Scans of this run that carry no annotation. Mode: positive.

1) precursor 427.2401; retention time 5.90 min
mzs = [167.0784, 301.1271, 311.2823, 312.2846, 315.1086, 316.1081, 427.2414]
intensities = [0.04, 0.07, 1.00, 0.21, 0.05, 0.04, 0.11]

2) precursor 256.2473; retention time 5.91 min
mzs = [88.0387, 102.0585, 144.1162, 158.1286, 172.1484, 256.2473]
intensities = [0.09, 0.12, 0.04, 0.04, 0.06, 1.00]

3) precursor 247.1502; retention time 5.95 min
mzs = [98.0276, 107.0291, 120.0520, 124.0579, 148.0605, 154.0477, 165.0880, 172.0845, 189.0933, 217.1207, 245.1102]
intensities = [0.12, 0.09, 0.33, 1.00, 0.30, 0.32, 0.08, 0.06, 0.07, 0.06, 0.05]

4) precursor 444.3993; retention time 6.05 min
mzs = [311.2826, 312.2867, 325.2992, 444.3990]
intensities = [1.00, 0.28, 0.15, 0.09]

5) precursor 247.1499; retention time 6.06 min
mzs = [93.0367, 107.0285, 120.0510, 124.0577, 148.0603, 154.0498]
intensities = [0.04, 0.09, 0.37, 1.00, 0.23, 0.04]

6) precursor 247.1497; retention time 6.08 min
mzs = [98.0267, 120.0507, 124.0567, 125.0598, 148.0600, 153.0398, 154.0505, 165.0887]
intensities = [0.10, 0.21, 1.00, 0.08, 0.23, 0.05, 0.16, 0.16]

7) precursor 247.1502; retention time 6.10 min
mzs = [70.0270, 83.0239, 98.0256, 107.0275, 120.0500, 121.0505, 124.0568, 125.0599, 137.0418, 148.0601, 154.0475, 165.0895]
intensities = [0.06, 0.06, 0.09, 0.12, 0.24, 0.04, 1.00, 0.08, 0.04, 0.21, 0.21, 0.07]

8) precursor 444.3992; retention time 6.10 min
mzs = [311.2822, 312.2856, 444.3992]
intensities = [1.00, 0.26, 0.11]

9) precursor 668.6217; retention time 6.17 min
mzs = [212.0783, 229.1373, 261.1087, 283.2481, 284.2525, 311.2813, 312.2845, 360.2001, 473.2699, 495.4372, 668.6221]
intensities = [0.05, 0.06, 0.05, 1.00, 0.25, 0.95, 0.30, 0.05, 0.22, 0.08, 0.23]

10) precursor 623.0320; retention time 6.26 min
mzs = [289.9288, 331.9431, 351.9505, 393.9631, 413.9705, 415.9652, 455.9814, 457.9786, 475.9892, 477.9850, 540.0042, 541.0074, 558.0144, 623.0314]
intensities = [0.10, 0.14, 0.10, 0.26, 0.16, 0.13, 0.21, 0.06, 0.24, 0.38, 1.00, 0.10, 0.33, 0.88]

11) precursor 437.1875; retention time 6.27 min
mzs = [84.0450, 109.0703, 183.1289, 229.1321, 299.2502, 355.3090, 437.1886]
intensities = [0.08, 0.05, 0.05, 0.07, 0.05, 0.05, 1.00]

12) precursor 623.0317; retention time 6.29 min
mzs = [289.9301, 331.9430, 351.9511, 393.9629, 413.9700, 415.9656, 455.9823, 457.9792, 475.9892, 477.9850, 540.0043, 541.0061, 558.0150, 623.0311]
intensities = [0.07, 0.15, 0.10, 0.25, 0.15, 0.14, 0.23, 0.06, 0.25, 0.41, 1.00, 0.08, 0.33, 0.83]

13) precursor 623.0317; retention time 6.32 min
mzs = [289.9304, 331.9433, 351.9503, 393.9630, 413.9701, 415.9661, 455.9828, 457.9776, 475.9880, 477.9849, 540.0036, 541.0055, 558.0145, 623.0312]
intensities = [0.09, 0.14, 0.11, 0.24, 0.18, 0.17, 0.19, 0.08, 0.25, 0.42, 1.00, 0.08, 0.34, 0.82]

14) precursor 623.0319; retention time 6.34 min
mzs = [289.9300, 290.9138, 331.9426, 351.9513, 393.9632, 413.9698, 415.9666, 455.9824, 475.9887, 477.9846, 540.0040, 541.0081, 558.0147, 623.0312]
intensities = [0.09, 0.06, 0.14, 0.09, 0.25, 0.15, 0.15, 0.19, 0.25, 0.42, 1.00, 0.09, 0.31, 0.78]

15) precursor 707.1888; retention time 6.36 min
mzs = [109.0684, 325.2637, 353.2558, 381.2953, 523.4678, 537.4838, 538.4883, 705.5137, 707.1878]
intensities = [0.02, 0.02, 0.02, 0.03, 0.02, 0.07, 0.02, 0.03, 1.00]

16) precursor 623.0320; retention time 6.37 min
mzs = [289.9300, 331.9425, 351.9497, 393.9628, 413.9699, 415.9648, 455.9821, 457.9781, 475.9892, 477.9856, 540.0040, 541.0074, 558.0151, 623.0318]
intensities = [0.07, 0.14, 0.09, 0.25, 0.18, 0.14, 0.21, 0.06, 0.25, 0.38, 1.00, 0.09, 0.34, 0.76]

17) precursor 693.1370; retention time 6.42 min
mzs = [109.0698, 229.1359, 309.2673, 310.2700, 311.2815, 312.2896, 523.4667, 524.4691, 675.1265, 676.1237, 677.1215, 678.1208, 679.1224, 693.1357]
intensities = [0.04, 0.05, 0.09, 0.04, 0.45, 0.06, 0.19, 0.09, 0.47, 0.27, 0.23, 0.05, 0.04, 1.00]

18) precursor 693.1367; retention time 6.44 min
mzs = [111.0853, 194.9826, 299.2437, 309.2651, 311.2840, 312.2850, 496.4488, 523.4729, 524.4684, 675.1213, 676.1285, 677.1235, 678.1235, 693.1381]
intensities = [0.04, 0.15, 0.06, 0.10, 1.00, 0.15, 0.04, 0.40, 0.15, 0.23, 0.22, 0.17, 0.04, 0.49]

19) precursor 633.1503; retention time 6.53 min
mzs = [223.0452, 224.0512, 225.0295, 284.9969, 286.9933, 299.0486, 301.0494, 355.0625, 356.0612, 357.0620, 359.0184, 361.0164, 630.3189, 633.1500]
intensities = [0.04, 0.03, 0.03, 0.03, 0.04, 0.03, 0.03, 0.03, 0.06, 0.07, 0.03, 0.03, 0.03, 1.00]

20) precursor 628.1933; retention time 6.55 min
mzs = [223.0448, 225.0250, 266.9861, 281.0368, 284.9947, 285.9968, 299.0472, 300.0496, 355.0595, 356.0608, 357.0589, 359.0186, 360.0197, 371.0914]
intensities = [0.54, 0.24, 0.20, 0.16, 0.37, 0.12, 0.56, 0.19, 1.00, 0.25, 0.13, 0.24, 0.13, 0.17]

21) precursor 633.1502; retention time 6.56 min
mzs = [223.0455, 224.0453, 225.0247, 225.0407, 284.9953, 286.9940, 299.0494, 301.0469, 355.0623, 356.0625, 357.0579, 358.0603, 361.0155, 633.1497]
intensities = [0.05, 0.03, 0.02, 0.02, 0.03, 0.03, 0.04, 0.04, 0.06, 0.04, 0.07, 0.02, 0.03, 1.00]

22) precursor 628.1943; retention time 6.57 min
mzs = [73.0087, 223.0445, 224.0443, 225.0253, 266.9833, 281.0374, 284.9952, 299.0497, 300.0484, 355.0599, 356.0600, 357.0600, 359.0173, 371.0918]
intensities = [0.13, 0.50, 0.14, 0.36, 0.19, 0.18, 0.44, 0.49, 0.17, 1.00, 0.36, 0.21, 0.21, 0.14]

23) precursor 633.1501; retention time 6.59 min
mzs = [223.0453, 225.0252, 225.0421, 227.0201, 284.9938, 286.9938, 300.0489, 301.0474, 355.0599, 356.0607, 357.0578, 358.0574, 361.0161, 633.1494]
intensities = [0.06, 0.04, 0.04, 0.03, 0.03, 0.03, 0.04, 0.05, 0.05, 0.07, 0.13, 0.03, 0.03, 1.00]

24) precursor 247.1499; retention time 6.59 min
mzs = [98.0247, 107.0279, 120.0508, 124.0572, 125.0599, 148.0598, 154.0468, 165.0868, 189.0906]
intensities = [0.09, 0.09, 0.13, 1.00, 0.06, 0.32, 0.11, 0.12, 0.04]

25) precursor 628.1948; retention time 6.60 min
mzs = [73.0084, 223.0449, 225.0236, 266.9831, 281.0370, 284.9944, 285.9980, 299.0492, 300.0490, 355.0596, 356.0585, 357.0578, 359.0190, 371.0918]
intensities = [0.17, 0.58, 0.33, 0.13, 0.22, 0.37, 0.12, 0.54, 0.13, 1.00, 0.41, 0.26, 0.19, 0.15]

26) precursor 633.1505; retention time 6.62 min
mzs = [194.9822, 253.0894, 284.9932, 286.9944, 299.0479, 300.0476, 301.0468, 311.2817, 355.0605, 357.0542, 361.0181, 439.3713, 630.3216, 633.1506]
intensities = [0.10, 0.04, 0.04, 0.04, 0.06, 0.04, 0.04, 0.04, 0.05, 0.11, 0.04, 0.05, 0.07, 1.00]

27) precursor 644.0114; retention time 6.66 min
mzs = [187.0649, 255.2174, 283.2495, 284.2522, 311.2834, 312.2816, 640.5897, 641.5902, 642.4237]
intensities = [0.05, 0.32, 0.90, 0.28, 0.34, 0.09, 0.14, 0.09, 1.00]

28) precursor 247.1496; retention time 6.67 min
mzs = [83.0250, 98.0262, 103.0206, 107.0282, 120.0509, 121.0543, 124.0570, 125.0607, 148.0607, 153.0428, 154.0452, 165.0880]
intensities = [0.06, 0.11, 0.07, 0.09, 0.19, 0.05, 1.00, 0.08, 0.32, 0.05, 0.06, 0.08]

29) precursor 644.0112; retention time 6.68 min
mzs = [215.1138, 255.2162, 256.2202, 283.2485, 284.2534, 311.2793, 312.2863, 524.4768, 640.5845, 641.5970, 642.3609, 642.4214]
intensities = [0.04, 0.24, 0.08, 1.00, 0.13, 0.26, 0.10, 0.04, 0.07, 0.15, 0.06, 0.89]

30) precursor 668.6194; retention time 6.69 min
mzs = [229.1349, 283.2495, 284.2510, 311.2819, 312.2863, 473.2724, 495.4369, 664.9387, 665.4380, 668.6181]
intensities = [0.08, 1.00, 0.20, 0.96, 0.25, 0.13, 0.06, 0.14, 0.08, 0.32]

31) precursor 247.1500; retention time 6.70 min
mzs = [70.0266, 83.0254, 107.0277, 120.0499, 124.0574, 125.0602, 148.0596, 154.0467, 165.0896]
intensities = [0.06, 0.05, 0.06, 0.24, 1.00, 0.07, 0.34, 0.12, 0.07]

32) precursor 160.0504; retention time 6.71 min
mzs = [103.0209, 115.0239, 117.0271, 130.0363, 131.0411, 132.0528, 142.0362, 143.0468, 160.0505]
intensities = [0.06, 0.27, 0.06, 1.00, 0.09, 0.20, 0.07, 0.33, 0.29]

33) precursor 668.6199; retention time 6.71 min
mzs = [283.2491, 284.2530, 311.2820, 312.2866, 473.2736, 495.4397, 665.4229, 668.6179]
intensities = [0.86, 0.20, 1.00, 0.30, 0.09, 0.06, 0.04, 0.31]

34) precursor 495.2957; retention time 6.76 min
mzs = [493.2242, 495.2957]
intensities = [0.05, 1.00]

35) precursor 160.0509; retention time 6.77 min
mzs = [115.0237, 130.0357, 131.0424, 132.0524, 142.0383, 143.0448, 144.0482, 158.0361, 160.0510]
intensities = [0.19, 1.00, 0.19, 0.29, 0.06, 0.39, 0.08, 0.05, 0.34]

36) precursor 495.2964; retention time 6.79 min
mzs = [270.3022, 493.2248, 493.2669, 493.3386, 495.2946]
intensities = [0.05, 0.04, 0.04, 0.03, 1.00]

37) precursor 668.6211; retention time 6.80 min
mzs = [283.2494, 284.2543, 309.2680, 311.2823, 312.2852, 473.2692, 495.4349, 551.4978, 668.6223]
intensities = [1.00, 0.15, 0.04, 0.77, 0.14, 0.07, 0.09, 0.04, 0.18]

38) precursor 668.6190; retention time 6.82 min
mzs = [229.1370, 283.2493, 284.2529, 285.2596, 309.2660, 311.2821, 312.2842, 440.2402, 473.2700, 668.6207]
intensities = [0.07, 0.99, 0.23, 0.04, 0.07, 1.00, 0.23, 0.07, 0.09, 0.21]

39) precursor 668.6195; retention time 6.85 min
mzs = [283.2484, 284.2517, 309.2651, 311.2815, 312.2867, 313.2857, 359.0216, 473.2715, 495.4333, 622.0334, 668.6212]
intensities = [0.89, 0.18, 0.08, 1.00, 0.18, 0.04, 0.09, 0.12, 0.04, 0.04, 0.34]

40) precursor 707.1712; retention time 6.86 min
mzs = [223.0441, 225.0400, 284.9948, 285.9952, 299.0495, 301.0466, 355.0620, 356.0585, 357.0573, 361.0172, 429.0840, 431.0801, 537.4872, 707.1713]
intensities = [0.06, 0.04, 0.03, 0.03, 0.06, 0.06, 0.07, 0.05, 0.11, 0.05, 0.03, 0.04, 0.07, 1.00]

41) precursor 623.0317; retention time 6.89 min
mzs = [289.9294, 331.9415, 351.9497, 393.9635, 413.9709, 415.9661, 455.9829, 457.9781, 475.9903, 477.9849, 540.0041, 541.0056, 558.0147, 623.0320]
intensities = [0.09, 0.13, 0.09, 0.24, 0.17, 0.14, 0.22, 0.07, 0.25, 0.40, 1.00, 0.10, 0.33, 0.80]

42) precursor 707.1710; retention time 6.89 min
mzs = [223.0445, 224.0473, 225.0249, 284.9955, 299.0492, 301.0461, 355.0605, 356.0594, 357.0577, 358.0629, 359.0184, 360.0196, 361.0165, 707.1697]
intensities = [0.07, 0.03, 0.03, 0.05, 0.05, 0.03, 0.09, 0.05, 0.10, 0.03, 0.04, 0.03, 0.05, 1.00]

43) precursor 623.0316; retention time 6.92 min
mzs = [289.9294, 331.9435, 351.9505, 393.9633, 413.9694, 415.9657, 455.9821, 457.9785, 475.9897, 477.9842, 540.0045, 541.0070, 558.0145, 623.0320]
intensities = [0.09, 0.12, 0.10, 0.28, 0.17, 0.14, 0.22, 0.06, 0.23, 0.41, 1.00, 0.10, 0.35, 0.83]

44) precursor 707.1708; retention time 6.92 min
mzs = [223.0444, 225.0352, 299.0508, 300.0474, 301.0458, 343.0002, 355.0588, 356.0621, 357.0584, 358.0578, 359.0195, 361.0163, 537.4868, 707.1702]
intensities = [0.05, 0.03, 0.04, 0.03, 0.03, 0.03, 0.07, 0.07, 0.14, 0.03, 0.04, 0.05, 0.04, 1.00]

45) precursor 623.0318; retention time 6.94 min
mzs = [289.9304, 331.9429, 351.9510, 393.9630, 413.9708, 415.9660, 455.9823, 457.9768, 475.9898, 477.9851, 540.0036, 541.0056, 558.0151, 623.0319]
intensities = [0.08, 0.13, 0.09, 0.24, 0.14, 0.14, 0.22, 0.07, 0.24, 0.37, 1.00, 0.09, 0.29, 0.82]

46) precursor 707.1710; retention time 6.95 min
mzs = [223.0439, 224.0462, 284.9920, 299.0508, 301.0460, 355.0592, 356.0568, 357.0610, 360.0185, 361.0169, 373.0909, 495.2596, 607.3898, 707.1703]
intensities = [0.09, 0.04, 0.06, 0.05, 0.04, 0.13, 0.09, 0.09, 0.05, 0.06, 0.04, 0.04, 0.04, 1.00]

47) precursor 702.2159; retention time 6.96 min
mzs = [194.9823, 223.0454, 225.0225, 281.0388, 284.9970, 297.0659, 299.0475, 355.0617, 356.0595, 357.0576, 359.0171, 360.0210, 371.0918, 429.0844]
intensities = [0.33, 0.43, 0.31, 0.26, 0.28, 0.19, 0.62, 1.00, 0.44, 0.31, 0.48, 0.22, 0.19, 0.21]

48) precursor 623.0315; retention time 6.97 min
mzs = [289.9304, 331.9425, 351.9501, 393.9626, 413.9697, 415.9665, 455.9826, 457.9775, 475.9897, 477.9850, 540.0036, 541.0047, 558.0139, 623.0305]
intensities = [0.07, 0.13, 0.08, 0.24, 0.15, 0.15, 0.21, 0.07, 0.25, 0.40, 1.00, 0.10, 0.33, 0.91]

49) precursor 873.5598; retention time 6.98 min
mzs = [95.0523, 127.0095, 284.7980, 299.2510, 437.1747, 510.4589, 511.4533, 617.3209, 618.3203, 631.3319, 645.3461, 646.3444, 659.3668, 873.5576]
intensities = [0.01, 0.01, 0.01, 0.01, 0.01, 0.01, 0.01, 0.04, 0.01, 0.01, 0.03, 0.02, 0.01, 1.00]

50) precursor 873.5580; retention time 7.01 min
mzs = [242.8309, 248.8416, 267.0915, 617.3172, 631.3387, 645.3372, 659.3546, 873.5588]
intensities = [0.03, 0.03, 0.03, 0.05, 0.03, 0.07, 0.04, 1.00]

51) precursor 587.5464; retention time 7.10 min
mzs = [184.8674, 255.2148, 283.2468, 310.2989, 437.1853, 438.1891, 475.9946, 558.0135, 584.5833, 585.4490, 585.5128, 586.0422, 587.5466]
intensities = [0.04, 0.02, 0.03, 0.02, 0.04, 0.02, 0.02, 0.19, 0.04, 0.07, 0.02, 0.06, 1.00]

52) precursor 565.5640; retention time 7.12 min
mzs = [281.2819, 282.2661, 283.2688, 284.2785, 299.2919, 300.2937, 309.3135, 310.2986, 311.3029, 312.3103, 327.3265]
intensities = [0.10, 1.00, 0.19, 0.08, 0.18, 0.04, 0.16, 0.68, 0.17, 0.06, 0.19]

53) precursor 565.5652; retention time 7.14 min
mzs = [281.2818, 282.2651, 283.2690, 299.2931, 300.2965, 309.3134, 310.2979, 311.2994, 312.3153, 327.3267, 328.3264, 565.5657]
intensities = [0.19, 1.00, 0.19, 0.18, 0.05, 0.17, 0.85, 0.27, 0.05, 0.20, 0.04, 0.06]

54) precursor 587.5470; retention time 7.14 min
mzs = [437.1866, 558.0156, 586.0444, 587.5474]
intensities = [0.03, 0.13, 0.04, 1.00]

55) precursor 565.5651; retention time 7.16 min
mzs = [281.2819, 282.2648, 283.2679, 284.2812, 299.2919, 309.3134, 310.2991, 311.3012, 327.3263, 328.3296]
intensities = [0.17, 1.00, 0.31, 0.07, 0.18, 0.12, 0.91, 0.26, 0.17, 0.09]

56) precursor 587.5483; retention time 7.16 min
mzs = [120.0500, 413.9723, 437.1850, 438.1931, 455.9774, 475.9870, 558.0106, 584.5881, 586.0445, 587.5491]
intensities = [0.02, 0.02, 0.04, 0.02, 0.02, 0.02, 0.08, 0.02, 0.02, 1.00]

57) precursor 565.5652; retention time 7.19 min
mzs = [281.2811, 282.2652, 283.2693, 284.2769, 299.2914, 300.2958, 309.3138, 310.2988, 311.3012, 327.3241, 328.3268, 565.5668]
intensities = [0.13, 1.00, 0.24, 0.04, 0.17, 0.07, 0.15, 0.86, 0.26, 0.15, 0.06, 0.06]

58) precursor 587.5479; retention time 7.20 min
mzs = [183.1249, 283.2483, 393.9632, 437.1902, 438.1881, 475.1753, 558.0114, 585.3295, 585.4616, 585.4954, 586.0427, 587.5481]
intensities = [0.01, 0.01, 0.02, 0.03, 0.02, 0.02, 0.09, 0.01, 0.01, 0.01, 0.02, 1.00]

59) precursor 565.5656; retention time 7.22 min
mzs = [281.2818, 282.2653, 283.2677, 284.2772, 299.2920, 309.3142, 310.2986, 311.3020, 312.3103, 327.3248, 328.3292, 565.5602]
intensities = [0.18, 1.00, 0.24, 0.04, 0.20, 0.16, 0.99, 0.30, 0.06, 0.16, 0.05, 0.05]

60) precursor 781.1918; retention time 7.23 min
mzs = [105.0375, 223.0466, 284.9957, 286.9919, 299.0486, 300.0496, 355.0622, 356.0614, 357.0591, 359.0184, 361.0168, 371.0937, 431.0812, 781.1899]
intensities = [0.05, 0.07, 0.05, 0.07, 0.11, 0.05, 0.13, 0.14, 0.14, 0.09, 0.08, 0.06, 0.06, 1.00]

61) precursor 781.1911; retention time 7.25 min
mzs = [223.0443, 284.9950, 299.0506, 300.0521, 301.0447, 355.0601, 356.0616, 357.0577, 358.0623, 359.0172, 360.0190, 361.0194, 371.0929, 781.1907]
intensities = [0.10, 0.05, 0.10, 0.07, 0.05, 0.16, 0.11, 0.17, 0.05, 0.10, 0.05, 0.07, 0.05, 1.00]

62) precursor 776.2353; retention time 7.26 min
mzs = [194.9812, 223.0450, 281.0368, 284.9972, 299.0493, 341.0074, 355.0601, 356.0607, 357.0600, 359.0199, 360.0189, 371.0907, 429.0835, 430.0876]
intensities = [0.13, 0.32, 0.16, 0.32, 0.53, 0.18, 1.00, 0.43, 0.18, 0.37, 0.15, 0.29, 0.26, 0.16]

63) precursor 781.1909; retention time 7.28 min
mzs = [122.0661, 223.0444, 284.9955, 299.0489, 300.0518, 301.0472, 355.0584, 356.0611, 357.0583, 359.0195, 361.0178, 371.0925, 663.4551, 781.1895]
intensities = [0.08, 0.07, 0.08, 0.15, 0.08, 0.06, 0.19, 0.11, 0.17, 0.07, 0.07, 0.07, 0.05, 1.00]

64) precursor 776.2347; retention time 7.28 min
mzs = [194.9803, 223.0454, 281.0338, 284.9951, 299.0481, 300.0483, 341.0072, 355.0602, 356.0603, 357.0596, 359.0186, 360.0183, 371.0909, 429.0818]
intensities = [0.11, 0.25, 0.14, 0.20, 0.50, 0.12, 0.13, 1.00, 0.40, 0.20, 0.51, 0.11, 0.27, 0.25]

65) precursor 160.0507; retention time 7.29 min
mzs = [103.0198, 105.0399, 115.0236, 117.0263, 130.0367, 131.0414, 132.0525, 133.0368, 142.0366, 143.0467, 144.0489, 158.0323, 160.0501]
intensities = [0.11, 0.06, 0.30, 0.23, 1.00, 0.11, 0.26, 0.05, 0.16, 0.26, 0.06, 0.05, 0.29]

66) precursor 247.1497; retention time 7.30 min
mzs = [107.0266, 120.0515, 124.0575, 125.0609, 148.0611, 149.0637, 154.0481, 165.0900]
intensities = [0.09, 0.10, 1.00, 0.04, 0.25, 0.05, 0.05, 0.11]

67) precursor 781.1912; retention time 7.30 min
mzs = [105.0374, 122.0672, 284.9961, 299.0487, 301.0498, 355.0607, 356.0624, 357.0586, 359.0189, 371.0891, 373.0914, 551.3294, 607.3851, 781.1924]
intensities = [0.16, 0.15, 0.09, 0.15, 0.08, 0.20, 0.17, 0.27, 0.13, 0.09, 0.09, 0.11, 0.15, 1.00]

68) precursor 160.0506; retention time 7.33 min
mzs = [115.0245, 117.0264, 130.0363, 131.0417, 132.0536, 133.0538, 142.0357, 143.0470, 158.0368, 158.0779, 160.0506]
intensities = [0.18, 0.18, 1.00, 0.11, 0.24, 0.05, 0.08, 0.24, 0.12, 0.04, 0.43]

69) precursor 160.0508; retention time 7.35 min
mzs = [91.0193, 115.0234, 117.0278, 118.0305, 130.0359, 131.0407, 132.0522, 142.0391, 143.0455, 160.0490]
intensities = [0.04, 0.14, 0.12, 0.05, 1.00, 0.06, 0.20, 0.08, 0.25, 0.31]

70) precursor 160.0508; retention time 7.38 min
mzs = [115.0234, 116.0204, 117.0263, 130.0362, 131.0424, 132.0531, 142.0405, 143.0453, 160.0499]
intensities = [0.35, 0.07, 0.30, 1.00, 0.20, 0.25, 0.06, 0.43, 0.49]

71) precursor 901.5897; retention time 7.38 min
mzs = [314.2647, 617.3098, 645.3431, 646.3515, 659.3663, 685.4338, 687.3869, 688.3911, 899.4362, 901.5911]
intensities = [0.01, 0.03, 0.06, 0.01, 0.04, 0.02, 0.01, 0.01, 0.01, 1.00]

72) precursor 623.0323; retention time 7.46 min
mzs = [289.9291, 331.9428, 351.9497, 393.9630, 413.9701, 415.9666, 455.9831, 457.9799, 475.9893, 477.9852, 540.0038, 541.0068, 558.0156, 623.0318]
intensities = [0.07, 0.15, 0.11, 0.25, 0.17, 0.15, 0.22, 0.08, 0.25, 0.41, 1.00, 0.07, 0.37, 0.83]

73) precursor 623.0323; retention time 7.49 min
mzs = [289.9296, 329.9481, 331.9440, 351.9502, 393.9626, 413.9695, 415.9645, 455.9818, 475.9906, 477.9856, 540.0046, 541.0078, 558.0139, 623.0321]
intensities = [0.08, 0.07, 0.13, 0.10, 0.28, 0.17, 0.14, 0.23, 0.25, 0.43, 1.00, 0.10, 0.36, 0.87]

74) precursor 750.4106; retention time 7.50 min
mzs = [709.3825, 710.3875, 711.3835, 712.3834, 713.3870]
intensities = [1.00, 0.47, 0.57, 0.18, 0.07]

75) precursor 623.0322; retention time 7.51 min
mzs = [289.9287, 331.9433, 351.9510, 373.9549, 393.9631, 413.9692, 415.9654, 455.9832, 475.9894, 477.9853, 540.0037, 541.0060, 558.0149, 623.0318]
intensities = [0.07, 0.14, 0.09, 0.07, 0.24, 0.14, 0.14, 0.20, 0.21, 0.37, 1.00, 0.10, 0.32, 0.79]

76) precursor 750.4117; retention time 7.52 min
mzs = [709.3832, 710.3859, 711.3824, 712.3829, 713.3920]
intensities = [1.00, 0.44, 0.49, 0.16, 0.05]

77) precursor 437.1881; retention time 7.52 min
mzs = [209.0612, 303.1075, 435.2043, 435.2654, 437.1867]
intensities = [0.05, 0.09, 0.12, 0.05, 1.00]

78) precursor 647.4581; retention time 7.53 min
mzs = [147.0893, 189.1434, 194.9817, 244.1150, 291.1016, 347.1679, 348.1728, 403.2305, 441.2820, 442.2888, 453.3967, 591.4057, 644.6276, 647.4601]
intensities = [0.08, 0.04, 0.09, 0.06, 0.10, 0.24, 0.05, 0.04, 0.15, 0.06, 0.04, 0.05, 0.03, 1.00]

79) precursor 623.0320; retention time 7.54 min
mzs = [289.9300, 331.9431, 351.9496, 393.9640, 413.9691, 415.9665, 455.9826, 457.9801, 475.9895, 477.9843, 540.0048, 541.0076, 558.0145, 623.0325]
intensities = [0.09, 0.13, 0.11, 0.24, 0.17, 0.16, 0.22, 0.07, 0.26, 0.42, 1.00, 0.09, 0.34, 0.84]

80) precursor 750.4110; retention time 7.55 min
mzs = [709.3828, 710.3867, 711.3835, 712.3877, 713.3954]
intensities = [1.00, 0.47, 0.51, 0.21, 0.06]

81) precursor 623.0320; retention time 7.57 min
mzs = [289.9300, 331.9420, 351.9489, 393.9631, 413.9690, 415.9667, 455.9802, 457.9775, 475.9893, 477.9844, 540.0037, 541.0043, 558.0144, 623.0312]
intensities = [0.08, 0.16, 0.11, 0.27, 0.21, 0.15, 0.19, 0.08, 0.26, 0.40, 1.00, 0.08, 0.35, 0.82]

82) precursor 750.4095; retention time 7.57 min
mzs = [709.3832, 710.3848, 711.3818, 712.3839]
intensities = [1.00, 0.49, 0.55, 0.19]

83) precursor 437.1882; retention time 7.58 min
mzs = [123.0119, 171.0382, 211.1258, 237.0916, 267.0955, 435.2155, 437.1895]
intensities = [0.05, 0.05, 0.06, 0.05, 0.07, 0.12, 1.00]

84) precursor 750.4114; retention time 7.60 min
mzs = [709.3822, 710.3837, 711.3809, 712.3845]
intensities = [1.00, 0.51, 0.57, 0.22]

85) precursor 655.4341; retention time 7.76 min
mzs = [244.1122, 255.1174, 283.2487, 311.2831, 417.2332, 443.2807, 445.2667, 460.2891, 461.2925, 462.2990, 655.4357]
intensities = [0.08, 0.04, 0.12, 0.08, 0.08, 0.04, 0.43, 1.00, 0.31, 0.07, 0.86]

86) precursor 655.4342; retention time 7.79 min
mzs = [147.0513, 169.1120, 244.1131, 283.2475, 297.2684, 311.2827, 437.1869, 445.2692, 446.2749, 447.2777, 460.1521, 460.2903, 461.2919, 655.4354]
intensities = [0.06, 0.05, 0.15, 0.15, 0.06, 0.06, 0.07, 0.35, 0.08, 0.05, 0.05, 0.89, 0.30, 1.00]

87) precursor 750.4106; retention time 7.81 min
mzs = [709.3828, 710.3868, 711.3821, 712.3836]
intensities = [1.00, 0.46, 0.54, 0.23]

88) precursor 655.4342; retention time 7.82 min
mzs = [197.1030, 244.1129, 255.1202, 283.2484, 310.1985, 311.2755, 440.2514, 445.2653, 446.2640, 447.2768, 460.2900, 461.2937, 653.2856, 655.4345]
intensities = [0.06, 0.09, 0.07, 0.13, 0.09, 0.09, 0.06, 0.27, 0.08, 0.06, 1.00, 0.33, 0.07, 0.90]

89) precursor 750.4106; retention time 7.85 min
mzs = [709.3825, 710.3860, 711.3823, 712.3857]
intensities = [1.00, 0.45, 0.50, 0.19]

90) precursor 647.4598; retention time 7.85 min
mzs = [147.0908, 189.1431, 235.0333, 244.1165, 291.1023, 292.1024, 347.1661, 348.1682, 403.2326, 441.2877, 442.2932, 591.4008, 608.4272, 647.4590]
intensities = [0.05, 0.04, 0.02, 0.02, 0.07, 0.02, 0.14, 0.05, 0.03, 0.19, 0.05, 0.05, 0.03, 1.00]

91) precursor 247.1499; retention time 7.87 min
mzs = [107.0275, 120.0489, 124.0570, 125.0594, 148.0598, 154.0475, 165.0887]
intensities = [0.15, 0.06, 1.00, 0.07, 0.25, 0.06, 0.08]

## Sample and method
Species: Staphylococcus sp.
MS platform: impact HD
Sample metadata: medium: TSB; extract: SPE HLB, 100% MeOH elution; material: culture extract of skin isolate; setting: human skin isolate
Data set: Human Skin Microbiome Isolates
